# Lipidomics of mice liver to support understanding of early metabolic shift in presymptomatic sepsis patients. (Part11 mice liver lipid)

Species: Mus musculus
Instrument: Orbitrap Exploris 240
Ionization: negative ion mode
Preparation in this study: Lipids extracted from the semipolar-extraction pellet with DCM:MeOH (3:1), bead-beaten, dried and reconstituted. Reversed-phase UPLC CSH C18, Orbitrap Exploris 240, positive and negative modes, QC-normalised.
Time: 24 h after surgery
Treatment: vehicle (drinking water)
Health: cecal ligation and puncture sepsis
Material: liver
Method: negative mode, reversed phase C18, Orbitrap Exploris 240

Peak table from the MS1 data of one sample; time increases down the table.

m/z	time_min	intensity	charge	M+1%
936.217	1.34	8.5e4	-	-
1165.620	1.34	8.0e4	-	-
203.978	1.34	7.9e4	-	-
436.059	1.34	7.8e4	-	-
511.962	1.34	7.7e4	-	-
274.960	1.34	7.6e4	-	-
239.949	1.34	6.8e4	-	-
874.247	1.34	6.7e4	-	-
504.134	1.34	6.5e4	-	-
551.983	1.34	6.5e4	-	-
692.279	1.34	6.4e4	-	-
592.292	1.35	2.7e5	1	29
228.960	1.35	2.5e5	-	-
656.299	1.35	2.3e5	-	-
868.233	1.35	1.8e5	1	42
624.292	1.35	1.5e5	-	-
676.246	1.35	1.3e5	-	-
598.289	1.35	1.1e5	-	-
222.985	1.35	1.0e5	-	-
952.189	1.35	8.4e4	-	-
249.978	1.35	7.1e4	-	-
688.260	1.35	6.8e4	-	-
662.258	1.35	6.8e4	-	-
512.166	1.35	6.5e4	-	-
254.957	1.36	1.9e5	-	-
650.223	1.40	2.5e5	1	38
656.021	1.40	2.2e5	1	47
568.248	1.40	1.8e5	-	-
669.114	1.40	1.8e5	-	-
604.043	1.40	1.4e5	-	-
588.253	1.40	1.2e5	-	-
703.349	1.40	1.1e5	-	-
583.985	1.40	1.1e5	-	-
734.178	1.40	1.1e5	-	-
550.245	1.40	7.5e4	-	-
645.992	1.41	3.4e5	1	67
203.087	1.41	3.1e5	-	-
1014.124	1.41	2.9e5	-	-
549.090	1.41	2.9e5	1	51
593.097	1.41	2.9e5	1	40
373.045	1.41	2.8e5	-	-
1012.127	1.41	2.6e5	1	78
497.092	1.41	2.3e5	-	-
224.028	1.41	1.9e5	-	-
619.016	1.41	1.8e5	1	56
666.189	1.41	1.7e5	-	-
733.046	1.41	1.7e5	-	-
718.209	1.41	1.6e5	-	-
620.095	1.41	1.6e5	-	-
696.304	1.41	1.5e5	-	-
225.025	1.41	1.4e5	-	-
635.001	1.41	1.4e5	1	55
203.074	1.41	1.3e5	-	-
240.059	1.41	1.3e5	-	-
201.071	1.41	1.2e5	-	-
227.494	1.41	1.0e5	-	-
641.378	1.41	9.7e4	-	-
632.000	1.41	8.8e4	-	-
510.237	1.41	7.3e4	-	-
688.038	1.41	6.7e4	-	-
410.898	1.41	6.4e4	-	-
645.072	1.42	4.1e5	1	34
634.334	1.42	1.7e5	-	-
590.065	1.42	1.6e5	-	-
594.014	1.42	1.4e5	1	59
241.057	1.42	1.4e5	-	-
499.090	1.42	1.4e5	-	-
544.038	1.42	1.3e5	-	-
621.958	1.42	1.2e5	-	-
633.000	1.42	1.1e5	-	-
764.291	1.42	9.5e4	-	-
592.101	1.42	7.6e4	-	-
440.828	1.42	7.0e4	-	-
629.001	1.42	6.5e4	-	-
608.987	1.44	2.0e5	1	57
623.955	1.44	1.6e5	1	50
212.911	1.44	9.0e4	-	-
485.338	1.47	2.5e5	1	28
524.299	1.48	1.9e5	1	25
678.978	1.48	1.8e5	1	24
676.239	1.48	1.3e5	1	25
594.262	1.48	9.9e4	-	-
614.270	1.48	7.0e4	-	-
692.205	1.48	6.7e4	-	-
608.251	1.49	2.4e5	1	32
546.281	1.49	2.4e5	1	26
426.103	1.50	3.0e5	1	20
563.033	1.50	2.5e5	1	39
464.077	1.50	1.6e5	1	17
462.080	1.50	1.5e5	-	-
417.207	1.50	1.3e5	1	22
467.189	1.50	7.3e4	-	-
592.362	1.51	1.1e5	1	34
637.051	1.51	1.1e5	1	31
554.346	1.59	2.1e5	1	25
504.310	1.59	7.1e4	-	-
234.761	1.60	7.2e4	-	-
436.283	1.60	6.3e4	-	-
232.764	1.63	8.5e4	-	-
219.175	1.65	1.6e5	1	17
255.822	1.65	1.1e5	-	-
466.294	1.67	1.9e5	1	20
683.057	1.67	1.4e5	1	36
567.088	1.67	7.6e4	1	41
257.819	1.69	1.0e5	-	-
637.052	1.71	6.8e4	1	42
207.837	1.73	1.8e5	-	-
209.834	1.73	6.3e4	-	-
445.079	1.80	1.6e5	1	29
491.998	1.80	1.1e5	1	32
481.969	1.80	8.2e4	1	29
502.027	1.80	6.9e4	-	-
563.069	1.81	9.2e4	1	40
205.840	1.82	1.8e5	-	-
219.845	1.88	3.5e5	-	-
221.842	1.90	2.5e5	-	-
508.340	1.90	2.1e5	1	29
834.293	1.90	1.5e5	1	44
201.071	1.90	1.1e5	-	-
652.324	1.90	1.1e5	-	-
896.264	1.90	1.1e5	1	39
782.278	1.90	9.3e4	1	31
688.289	1.90	8.9e4	-	-
274.960	1.90	8.8e4	-	-
682.342	1.90	7.5e4	-	-
502.138	1.90	7.2e4	-	-
342.051	1.90	6.6e4	-	-
766.307	1.91	2.9e5	1	45
558.333	1.91	2.6e5	1	29
494.244	1.91	2.3e5	1	26
704.336	1.91	1.8e5	1	35
620.324	1.91	1.7e5	1	36
684.331	1.91	1.4e5	1	36
828.277	1.91	1.3e5	1	30
465.247	1.91	1.1e5	-	-
626.320	1.91	1.0e5	1	39
585.352	1.91	8.4e4	-	-
704.277	1.91	8.0e4	-	-
756.278	1.91	7.8e4	-	-
1091.726	1.91	7.6e4	1	96
713.287	1.91	6.5e4	-	-
217.865	1.93	8.4e4	-	-
577.084	1.96	1.8e5	-	-
637.052	1.96	1.3e5	-	-
229.920	1.96	6.6e4	-	-
683.006	1.98	2.6e5	-	-
685.003	1.98	2.5e5	1	48
594.377	1.98	2.2e5	1	49
697.974	1.98	1.9e5	1	50
684.007	1.98	1.9e5	-	-
664.084	1.98	1.7e5	-	-
678.063	1.98	6.7e4	-	-
1160.165	2.00	3.5e5	-	-
667.116	2.00	2.6e5	1	67
709.019	2.00	2.5e5	1	41
664.061	2.00	2.3e5	-	-
203.074	2.00	2.2e5	-	-
315.075	2.00	2.0e5	-	-
681.023	2.00	1.7e5	-	-
693.034	2.00	1.7e5	1	60
744.134	2.00	1.6e5	1	51
201.071	2.00	1.5e5	-	-
668.033	2.00	1.4e5	-	-
743.134	2.00	1.3e5	-	-
658.004	2.00	1.3e5	-	-
807.067	2.00	1.3e5	-	-
665.156	2.00	1.2e5	-	-
618.058	2.00	1.0e5	-	-
830.196	2.00	9.6e4	-	-
809.068	2.00	8.6e4	-	-
204.957	2.00	8.3e4	-	-
227.491	2.00	7.8e4	-	-
632.254	2.00	7.8e4	-	-
259.934	2.00	7.4e4	-	-
314.078	2.01	3.9e5	-	-
224.027	2.01	3.7e5	-	-
241.056	2.01	3.7e5	-	-
596.278	2.01	3.5e5	1	33
225.025	2.01	3.1e5	-	-
694.222	2.01	2.6e5	-	-
616.284	2.01	2.6e5	-	-
578.277	2.01	2.0e5	-	-
538.268	2.01	2.0e5	-	-
961.628	2.01	1.8e5	-	-
707.019	2.01	1.7e5	1	64
695.977	2.01	1.7e5	-	-
746.240	2.01	1.6e5	-	-
730.039	2.01	1.6e5	-	-
607.138	2.01	1.5e5	-	-
575.108	2.01	1.5e5	-	-
762.209	2.01	1.5e5	-	-
731.041	2.01	1.2e5	-	-
308.907	2.01	1.2e5	-	-
892.165	2.01	1.1e5	-	-
564.270	2.01	1.1e5	-	-
227.496	2.01	9.2e4	-	-
693.136	2.01	7.8e4	-	-
690.115	2.01	7.6e4	-	-
452.844	2.01	7.1e4	-	-
265.148	2.01	6.6e4	-	-
933.338	2.02	3.6e5	1	78
489.207	2.02	2.6e5	1	39
297.047	2.02	2.3e5	-	-
427.158	2.02	1.3e5	-	-
706.018	2.02	1.2e5	-	-
936.340	2.02	1.1e5	-	-
343.995	2.02	1.1e5	-	-
703.021	2.02	9.1e4	-	-
539.190	2.03	2.7e5	-	-
456.161	2.03	2.2e5	-	-
488.075	2.03	1.5e5	-	-
283.243	2.03	1.3e5	-	-
890.370	2.03	1.3e5	-	-
498.102	2.03	8.9e4	-	-
525.178	2.03	8.2e4	-	-
296.882	2.03	7.2e4	-	-
428.164	2.03	6.5e4	-	-
454.134	2.04	4.1e5	1	24
445.238	2.04	3.0e5	1	29
464.163	2.04	1.4e5	-	-
417.243	2.04	1.2e5	-	-
446.132	2.04	8.2e4	-	-
474.192	2.04	7.2e4	-	-
490.111	2.05	9.5e4	-	-
219.845	2.08	3.7e5	-	-
506.325	2.08	1.5e5	1	32
215.868	2.08	1.2e5	-	-
255.822	2.08	1.0e5	-	-
217.866	2.08	7.3e4	-	-
229.874	2.08	6.6e4	-	-
207.837	2.09	1.8e5	-	-
577.084	2.11	9.9e4	1	46
232.764	2.11	7.8e4	-	-
517.240	2.13	2.4e5	1	23
494.105	2.13	2.1e5	1	25
489.246	2.13	1.8e5	1	29
465.247	2.13	7.0e4	-	-
458.128	2.14	1.6e5	-	-
513.117	2.14	1.3e5	1	23
452.139	2.14	1.1e5	-	-
537.268	2.14	8.4e4	-	-
597.100	2.14	7.7e4	-	-
479.138	2.14	7.5e4	-	-
248.849	2.14	6.8e4	-	-
638.834	2.15	1.7e5	-	-
226.966	2.15	1.2e5	-	-
542.179	2.15	1.2e5	1	22
320.886	2.15	1.1e5	-	-
595.101	2.15	1.0e5	-	-
596.102	2.15	7.4e4	-	-
201.071	2.15	6.4e4	-	-
325.184	2.16	4.0e5	1	17
513.226	2.16	3.3e5	1	25
429.195	2.16	3.2e5	1	25
223.028	2.16	2.8e5	-	-
570.846	2.16	2.8e5	-	-
803.397	2.16	2.4e5	1	61
339.200	2.16	2.3e5	1	21
297.153	2.16	2.3e5	1	21
474.192	2.16	2.3e5	-	-
731.508	2.16	2.2e5	1	42
683.505	2.16	2.0e5	1	41
429.266	2.16	2.0e5	1	19
575.196	2.16	1.9e5	1	20
801.400	2.16	1.7e5	-	-
310.870	2.16	1.7e5	-	-
277.184	2.16	1.7e5	-	-
604.149	2.16	1.6e5	1	37
507.121	2.16	1.6e5	1	40
802.400	2.16	1.4e5	-	-
643.184	2.16	1.3e5	1	31
291.200	2.16	1.3e5	-	-
459.291	2.16	1.2e5	1	39
265.148	2.16	1.2e5	-	-
371.066	2.16	1.2e5	-	-
584.284	2.16	1.2e5	1	34
672.138	2.16	1.2e5	-	-
501.154	2.16	1.1e5	1	53
752.510	2.16	1.1e5	1	41
456.862	2.16	1.1e5	-	-
491.155	2.16	1.1e5	-	-
632.817	2.16	1.0e5	-	-
489.154	2.16	1.0e5	-	-
412.192	2.16	9.7e4	1	30
305.215	2.16	9.5e4	-	-
488.155	2.16	9.3e4	-	-
576.803	2.16	8.8e4	-	-
735.520	2.16	8.8e4	-	-
700.804	2.16	8.7e4	-	-
507.149	2.16	8.5e4	-	-
490.155	2.16	8.3e4	-	-
644.790	2.16	8.1e4	-	-
755.507	2.16	8.0e4	1	42
807.394	2.16	7.8e4	-	-
293.179	2.16	7.8e4	-	-
486.881	2.16	7.8e4	-	-
505.154	2.16	7.3e4	-	-
309.174	2.16	7.1e4	-	-
621.056	2.16	6.6e4	-	-
328.881	2.16	6.6e4	-	-
485.156	2.16	6.5e4	-	-
290.934	2.16	6.3e4	-	-
486.192	2.17	1.1e5	-	-
418.894	2.17	9.9e4	1	25
508.816	2.17	8.6e4	-	-
564.830	2.17	7.2e4	-	-
477.141	2.19	1.6e5	-	-
216.781	2.19	6.3e4	-	-
439.096	2.20	1.3e5	1	35
699.122	2.20	1.0e5	1	27
703.474	2.20	9.0e4	-	-
761.093	2.20	7.9e4	-	-
515.190	2.22	3.9e5	1	29
432.161	2.22	3.2e5	1	34
521.083	2.22	2.4e5	1	43
433.191	2.22	2.0e5	1	20
437.212	2.22	2.0e5	1	24
422.132	2.22	1.6e5	-	-
557.059	2.22	1.5e5	1	41
635.076	2.22	1.4e5	1	48
631.136	2.22	1.3e5	1	25
563.148	2.22	1.3e5	1	24
404.164	2.22	1.1e5	-	-
437.100	2.22	1.0e5	-	-
557.236	2.22	8.6e4	-	-
501.178	2.22	8.4e4	-	-
751.476	2.22	8.4e4	1	37
451.163	2.22	7.6e4	-	-
524.085	2.22	7.3e4	-	-
494.161	2.22	6.5e4	-	-
424.129	2.22	6.4e4	-	-
464.074	2.23	2.5e5	1	21
403.158	2.23	1.9e5	-	-
474.103	2.23	1.6e5	1	30
637.050	2.23	1.5e5	1	56
299.026	2.23	1.1e5	-	-
671.100	2.25	1.7e5	1	67
787.066	2.26	1.2e5	1	79
313.238	2.26	8.9e4	1	25
271.007	2.26	8.8e4	-	-
653.080	2.28	9.5e4	1	46
230.766	2.31	7.7e4	-	-
341.049	2.33	3.2e5	-	-
582.378	2.33	1.7e5	-	-
464.314	2.33	7.9e4	-	-
591.137	2.34	2.9e5	1	38
590.063	2.34	2.4e5	-	-
533.118	2.34	2.4e5	-	-
608.987	2.34	2.3e5	1	57
201.071	2.34	2.0e5	-	-
645.072	2.34	1.9e5	-	-
232.764	2.34	1.3e5	-	-
593.097	2.34	1.3e5	1	36
551.012	2.34	1.2e5	-	-
619.016	2.34	1.2e5	-	-
234.761	2.34	1.1e5	-	-
545.040	2.34	1.0e5	-	-
535.117	2.34	9.8e4	-	-
232.915	2.34	8.6e4	-	-
203.087	2.35	4.1e5	-	-
524.111	2.35	3.8e5	1	32
606.038	2.35	3.7e5	1	62
501.087	2.35	3.4e5	1	32
203.074	2.35	1.7e5	-	-
645.992	2.35	1.6e5	1	57
621.092	2.35	1.6e5	1	55
544.039	2.35	1.5e5	-	-
534.119	2.35	1.4e5	-	-
583.985	2.35	1.2e5	-	-
594.014	2.35	1.1e5	-	-
417.071	2.35	1.1e5	-	-
632.999	2.35	9.5e4	-	-
227.493	2.35	9.4e4	-	-
356.923	2.35	9.3e4	-	-
592.837	2.35	7.8e4	-	-
977.149	2.35	6.8e4	-	-
465.111	2.36	3.4e5	1	24
924.239	2.36	2.5e5	-	-
923.238	2.36	2.1e5	-	-
389.076	2.36	1.7e5	1	29
635.000	2.36	1.5e5	1	51
632.001	2.36	1.3e5	-	-
634.002	2.36	9.0e4	-	-
460.875	2.36	7.5e4	-	-
588.820	2.36	6.8e4	-	-
491.190	2.37	2.4e5	1	43
421.139	2.37	1.2e5	-	-
607.137	2.37	9.5e4	-	-
379.158	2.38	4.2e5	1	37
408.161	2.38	3.9e5	-	-
398.132	2.38	2.5e5	-	-
450.104	2.38	1.9e5	-	-
444.068	2.38	1.7e5	-	-
452.100	2.38	1.6e5	-	-
249.978	2.38	1.5e5	-	-
441.207	2.38	1.3e5	-	-
225.799	2.38	1.1e5	-	-
229.921	2.38	1.0e5	-	-
424.156	2.38	9.8e4	-	-
212.911	2.38	9.0e4	-	-
